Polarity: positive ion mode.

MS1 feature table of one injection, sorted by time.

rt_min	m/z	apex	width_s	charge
16.37	605.585	9.7e1	9	-
16.37	144.986	8.0e1	6	-
16.37	534.506	7.7e1	4	-
16.37	659.638	6.7e1	8	-
16.37	597.600	5.6e1	4	-
16.37	719.722	3.7e1	5	-
16.37	143.964	3.4e1	11	-
16.37	136.029	2.4e1	3	-
16.38	664.668	1.0e2	7	-
16.38	602.563	1.0e2	5	-
16.38	158.971	7.0e1	23	-
16.38	612.612	6.1e1	7	-
16.39	565.552	8.1e1	5	-
16.39	406.328	7.4e1	4	-
16.39	494.466	5.7e1	11	-
16.40	675.655	7.5e1	7	-
16.40	702.680	7.5e1	3	-
16.40	655.604	5.5e1	6	-
16.40	571.482	3.6e1	3	-
16.40	729.660	2.7e1	4	-
16.40	771.773	1.7e1	6	-
16.41	539.531	6.8e1	7	-
16.41	716.722	6.5e1	4	-
16.41	521.470	5.0e1	5	-
16.41	513.517	3.2e1	4	-
16.41	548.525	1.0e2	6	-
16.41	643.303	1.0e2	3	-
16.41	600.555	7.4e1	5	-
16.41	543.452	2.4e1	4	-
16.42	628.586	8.8e1	3	-
16.42	583.593	7.8e1	5	-
16.42	732.717	4.3e1	4	-
16.42	696.624	4.0e1	4	-
16.42	103.958	3.1e1	12	-
16.43	647.626	8.7e1	9	-
16.43	651.644	8.0e1	6	-
16.43	698.663	4.7e1	6	-
16.43	723.716	2.4e1	4	-
16.44	638.663	1.1e2	3	-
16.44	665.665	7.5e1	7	-
16.44	629.588	5.9e1	11	-
16.44	671.633	5.0e1	3	-
16.44	533.487	3.9e1	4	-
16.45	540.548	1.0e2	5	-
16.45	146.979	4.6e1	6	-
16.45	556.461	2.6e1	5	-
16.45	570.460	2.2e1	5	-
16.46	588.557	1.1e2	6	-
16.46	565.566	8.5e1	5	-
16.46	507.460	3.7e1	10	-
16.46	482.452	3.0e1	4	-
16.46	487.394	3.0e1	5	-
16.46	690.687	8.9e1	8	-
16.46	613.571	4.5e1	3	-
16.47	674.660	1.1e2	13	-
16.47	430.916	8.0e1	4	-
16.47	406.337	8.0e1	13	-
16.47	545.469	3.3e1	5	-
16.47	478.433	2.2e1	3	-
16.47	501.463	1.2e1	3	-
16.48	623.616	9.3e1	9	-
16.48	663.637	6.7e1	5	-
16.48	673.644	6.3e1	6	-
16.48	615.568	5.6e1	7	-
16.49	593.584	1.1e2	19	-
16.49	609.609	1.0e2	3	-
16.49	397.328	8.7e1	3	-
16.49	586.538	6.0e1	2	-
16.49	683.617	4.9e1	3	-
16.49	685.475	2.9e1	7	-
16.50	660.643	1.1e2	13	1
16.50	635.624	8.3e1	3	-
16.50	520.496	7.5e1	7	-
16.50	728.684	4.3e1	4	-
16.50	730.710	4.1e1	4	-
16.50	566.908	4.0e1	5	-
16.50	634.868	2.9e1	3	-
16.51	534.502	8.6e1	8	-
16.51	657.607	6.9e1	6	-
16.51	629.576	6.8e1	5	-
16.51	571.492	4.0e1	3	-
16.51	668.583	3.4e1	5	-
16.52	567.566	9.1e1	19	-
16.52	144.987	8.9e1	13	-
16.52	645.604	7.2e1	9	-
16.52	704.701	7.0e1	9	-
16.52	496.492	6.8e1	5	-
16.52	643.609	6.6e1	5	-
16.52	585.504	3.9e1	5	-
16.52	542.571	3.8e1	5	-
16.52	621.607	9.7e1	7	-
16.52	698.654	5.1e1	4	-
16.52	146.987	4.4e1	4	-
16.52	480.463	3.5e1	5	-
16.52	542.444	1.7e1	4	-
16.53	577.554	8.5e1	3	-
16.53	711.666	3.4e1	3	-
16.54	624.643	1.2e2	4	-
16.54	430.929	8.2e1	6	-
16.54	572.523	5.5e1	9	-
